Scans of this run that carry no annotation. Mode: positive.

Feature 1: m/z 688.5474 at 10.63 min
- > 30 %: 688.547
- ≤ 10 %: 565.450 632.493 642.487 656.525

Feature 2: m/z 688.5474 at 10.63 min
- > 30 %: 688.548
- ≤ 10 %: 57.071 81.068 240.232 363.219 365.209 552.185 563.448 564.460 565.455 586.477 600.503 628.508 643.510 645.469 646.547 670.535 671.540

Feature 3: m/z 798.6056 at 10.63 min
- > 30 %: 798.607
- ≤ 10 %: 504.404 638.566 695.334 782.633

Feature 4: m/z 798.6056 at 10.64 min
- > 30 %: 798.605
- ≤ 10 %: 125.045 203.052 353.309 502.331 512.310 517.351 561.395 620.579 659.497 752.466 763.552 781.603 794.265

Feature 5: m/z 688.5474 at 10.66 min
- > 30 %: 688.546
- ≤ 10 %: 97.101 365.316 376.258 393.225 534.435 550.443 612.927 639.497 645.557 656.513 671.542

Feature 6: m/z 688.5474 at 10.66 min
- > 30 %: 192.173 688.546
- 10–30 %: 150.023 225.125 420.343 421.344
- ≤ 10 %: 235.286 329.243 554.607 615.507 645.524 660.516

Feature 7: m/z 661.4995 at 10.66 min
- > 30 %: 661.503
- ≤ 10 %: 353.313 363.216 521.252 602.472 603.497

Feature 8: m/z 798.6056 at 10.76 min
- > 30 %: 798.605
- ≤ 10 %: 352.014 474.290 489.316

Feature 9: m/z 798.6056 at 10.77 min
- > 30 %: 798.604
- ≤ 10 %: 69.068 138.087 309.200 434.362 488.314 618.538 626.540 780.607

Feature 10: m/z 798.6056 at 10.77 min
- > 30 %: 798.604
- ≤ 10 %: 67.055 94.073 179.044 245.061 307.260 308.253 341.252 390.331 474.300 484.286 484.321 485.311 488.326 490.328 492.295 502.338 502.759 503.343 516.310 517.309 530.320 636.603 637.550 780.592

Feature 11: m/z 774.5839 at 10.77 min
- > 30 %: 774.583
- 10–30 %: 614.574
- ≤ 10 %: 126.135 147.113 231.210 243.203 301.258 594.575 596.556 598.548 603.465 615.572 616.568 629.584 704.483 709.016 709.525 759.683

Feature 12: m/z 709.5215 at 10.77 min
- > 30 %: 709.520
- ≤ 10 %: 69.071 653.517

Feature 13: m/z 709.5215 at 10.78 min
- > 30 %: 709.526
- 10–30 %: 55.054
- ≤ 10 %: 150.064 180.100 181.104 314.271 454.306 481.315 548.479 586.494 643.453

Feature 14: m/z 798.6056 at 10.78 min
- > 30 %: 798.605
- ≤ 10 %: 618.541

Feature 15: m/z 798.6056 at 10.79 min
- > 30 %: 798.604
- ≤ 10 %: 98.034 177.084 282.278 293.241 299.980 474.300 484.294 488.328 502.330 548.391 618.547 619.546 644.438

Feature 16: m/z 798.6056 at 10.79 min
- > 30 %: 798.605
- ≤ 10 %: 56.050 69.033 224.231 334.270 423.272 424.159 474.299 477.306 488.317 490.077 502.325 512.330 516.319 532.234 568.383 618.544 618.581 619.557 620.548 636.573 637.547 638.556 643.530 741.505 780.587 781.597

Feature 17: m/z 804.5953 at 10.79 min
- > 30 %: 804.595
- ≤ 10 %: 185.042 258.094 334.276 538.365

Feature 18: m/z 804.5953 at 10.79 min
- > 30 %: 804.596
- ≤ 10 %: 95.009 98.106 237.221 254.245 316.137 334.266 348.284 352.318 411.305 537.357 624.529 626.583 627.543 728.513 771.494

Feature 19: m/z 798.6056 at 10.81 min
- > 30 %: 798.604
- ≤ 10 %: 117.091 207.096 512.445 620.553 636.555 726.379 781.588

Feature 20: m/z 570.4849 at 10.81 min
- > 30 %: 55.053 86.060 570.488
- 10–30 %: 168.138 258.228

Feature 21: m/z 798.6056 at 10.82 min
- > 30 %: 798.606
- ≤ 10 %: 336.286

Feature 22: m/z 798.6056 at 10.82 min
- > 30 %: 798.606
- ≤ 10 %: 282.279 324.159 360.208 484.283 491.326 618.542 637.556 638.548 657.468 677.408

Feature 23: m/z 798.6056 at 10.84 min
- > 30 %: 798.604
- ≤ 10 %: 109.103 411.245 453.329 459.230 474.301 543.322 618.537 636.548 637.556 746.492 764.583 795.930

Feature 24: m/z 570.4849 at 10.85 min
- > 30 %: 570.482
- 10–30 %: 273.238 289.251 306.274
- ≤ 10 %: 79.057 109.100 142.157 143.082 290.220 301.236 382.328 556.506

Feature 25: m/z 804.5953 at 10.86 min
- > 30 %: 804.596
- ≤ 10 %: 224.090 450.253 450.330 537.389 696.472 788.638

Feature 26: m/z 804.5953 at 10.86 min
- > 30 %: 804.594
- ≤ 10 %: 83.010 126.087 156.040 157.045 161.127 277.176 348.287 376.316 377.324 447.304 494.307 503.343 534.378 581.382 586.427 586.545 624.532 625.527 764.333 774.593

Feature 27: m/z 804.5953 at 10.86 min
- > 30 %: 113.021 804.595
- 10–30 %: 57.069 84.017 95.009 112.013 112.077 185.040 203.052 297.125 348.281 362.303 376.314 534.362
- ≤ 10 %: 71.084 126.028 246.089 320.256 476.295 504.288 526.333 536.356 547.339 571.477 578.354 625.534 653.448 758.575

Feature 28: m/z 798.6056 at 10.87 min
- > 30 %: 798.606
- ≤ 10 %: 474.298 585.518 658.468 774.397

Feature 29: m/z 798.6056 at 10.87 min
- > 30 %: 798.603
- 10–30 %: 105.068 475.304 488.318 502.335
- ≤ 10 %: 59.049 112.066 151.077 175.035 203.052 260.069 307.253 386.224 484.324 485.304 498.335 503.344 516.360 530.335 618.545 619.557 636.558 637.548 638.549 780.589 782.609

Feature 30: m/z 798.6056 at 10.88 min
- > 30 %: 798.606
- ≤ 10 %: 396.174 473.284 653.446 762.614

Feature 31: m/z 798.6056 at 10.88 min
- > 30 %: 798.605
- ≤ 10 %: 234.227 241.195 285.124 388.247 463.305 474.298 475.310 488.324 504.365 584.501 614.360 618.537 665.549 695.086 706.509 715.548 727.447

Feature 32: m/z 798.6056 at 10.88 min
- > 30 %: 798.604
- 10–30 %: 488.322 636.546
- ≤ 10 %: 111.115 117.058 308.260 442.284 471.260 484.286 487.293 502.334 503.331 618.541 619.609 620.562 637.564 651.454 679.563 717.565 753.591 753.620 757.570 780.596

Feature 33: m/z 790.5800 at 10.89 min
- > 30 %: 790.575
- 10–30 %: 280.184 375.210 532.476
- ≤ 10 %: 351.299 498.436 603.365 629.413 673.515 712.555 732.453 757.556 760.524

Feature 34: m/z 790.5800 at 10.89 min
- > 30 %: 312.264 691.447 790.578
- 10–30 %: 82.066 131.083 176.068 230.200 258.218 274.219 393.261 478.394 491.424 589.468 721.519
- ≤ 10 %: 77.040 169.046 462.886 580.394 589.552 598.453 608.835 649.432 693.466 703.494 727.793 731.905 733.466 772.598

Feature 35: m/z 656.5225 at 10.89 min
- > 30 %: 656.526
- 10–30 %: 331.107 370.368 473.352 516.400 612.495
- ≤ 10 %: 175.145 344.177 465.199 469.338 537.538 613.491 616.439

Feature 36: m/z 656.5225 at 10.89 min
- > 30 %: 656.519
- 10–30 %: 87.976 95.087 109.099 134.093 339.294 372.219 389.276 401.287 543.371
- ≤ 10 %: 153.064 330.204 390.269 599.440 613.509 614.525

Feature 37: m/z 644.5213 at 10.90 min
- > 30 %: 406.325 644.524
- 10–30 %: 120.040 219.097 332.228 388.320 404.316 405.317 474.346 500.364 503.384 628.493
- ≤ 10 %: 96.042 129.053 150.064 220.103 262.114 263.121 306.274 390.303 419.328 433.353 435.328 461.336 462.355 502.907 530.380 608.519

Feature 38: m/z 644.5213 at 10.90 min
- > 30 %: 57.032 71.085 137.081 150.066 151.072 166.055 176.102 207.153 219.099 221.102 223.111 271.236 405.320
- 10–30 %: 82.025 100.109 109.099 120.041 137.057 248.232 275.225 331.228 377.281 388.311 390.302 391.281 404.303 470.359 501.380

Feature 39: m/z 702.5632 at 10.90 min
- > 30 %: 702.563
- 10–30 %: 179.146 419.328 684.530
- ≤ 10 %: 249.256 513.307 578.484 580.488 614.508 634.506 658.468 673.519

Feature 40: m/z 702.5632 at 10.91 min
- > 30 %: 578.477 589.483 614.513 702.558
- 10–30 %: 270.196 332.221 365.302 464.277 580.475 586.471 596.493 672.544 673.557
- ≤ 10 %: 57.069 164.999 246.183 317.228 334.308 363.219 365.206 421.235 551.477 582.685 585.089 633.518 638.510 639.506 674.514

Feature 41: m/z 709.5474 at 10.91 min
- > 30 %: 709.544
- ≤ 10 %: 403.285 446.379 531.536 631.479 664.496

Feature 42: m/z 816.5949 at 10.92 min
- > 30 %: 816.592
- ≤ 10 %: 95.084 615.578 772.579 803.042 814.680

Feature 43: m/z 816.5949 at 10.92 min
- > 30 %: 816.594
- ≤ 10 %: 342.111 460.261 478.277 492.287 497.327 710.452 772.695

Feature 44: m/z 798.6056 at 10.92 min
- > 30 %: 798.603
- ≤ 10 %: 157.099 304.300 600.541

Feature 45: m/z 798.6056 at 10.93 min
- > 30 %: 798.610
- ≤ 10 %: 109.102 134.058 272.234 373.208 375.225 719.520

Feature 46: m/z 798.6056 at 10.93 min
- > 30 %: 141.016 145.048 244.204 488.318 798.604
- 10–30 %: 121.101 189.075 375.218 475.301 710.535
- ≤ 10 %: 489.089 489.329

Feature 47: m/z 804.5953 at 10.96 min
- > 30 %: 804.595
- ≤ 10 %: 83.010 141.054 157.043 185.040 202.044 205.101 316.139 348.289 352.131 376.324 377.318 494.307

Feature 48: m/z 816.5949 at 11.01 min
- > 30 %: 816.594
- ≤ 10 %: 107.086 404.344 462.327 478.272 636.533

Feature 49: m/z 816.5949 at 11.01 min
- > 30 %: 404.350 816.594
- 10–30 %: 66.007 82.066 95.009 96.018 112.012 113.019 167.031 185.041 202.042 316.142 405.348 406.354 447.258 508.273 655.546
- ≤ 10 %: 111.119 126.028 156.041 386.142 473.375 478.282 479.277 488.268 506.269 636.441 654.549

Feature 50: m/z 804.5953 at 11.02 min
- > 30 %: 804.595
- ≤ 10 %: 96.018 113.021 157.045 376.315 377.317 398.263 446.359 476.305 504.291 625.539 801.965

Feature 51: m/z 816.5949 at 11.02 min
- > 30 %: 816.595
- ≤ 10 %: 156.038 185.040 202.047 203.052 284.209 309.293 404.351 444.385 478.279 479.284 561.314 637.452 799.591

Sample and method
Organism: Tunicata
Mass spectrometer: 6545 Q-TOF LC/MS
Preparation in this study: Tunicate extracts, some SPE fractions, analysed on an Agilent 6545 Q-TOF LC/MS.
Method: Agilent 6545 Q-TOF LC/MS
Material: tunicate
Dataset: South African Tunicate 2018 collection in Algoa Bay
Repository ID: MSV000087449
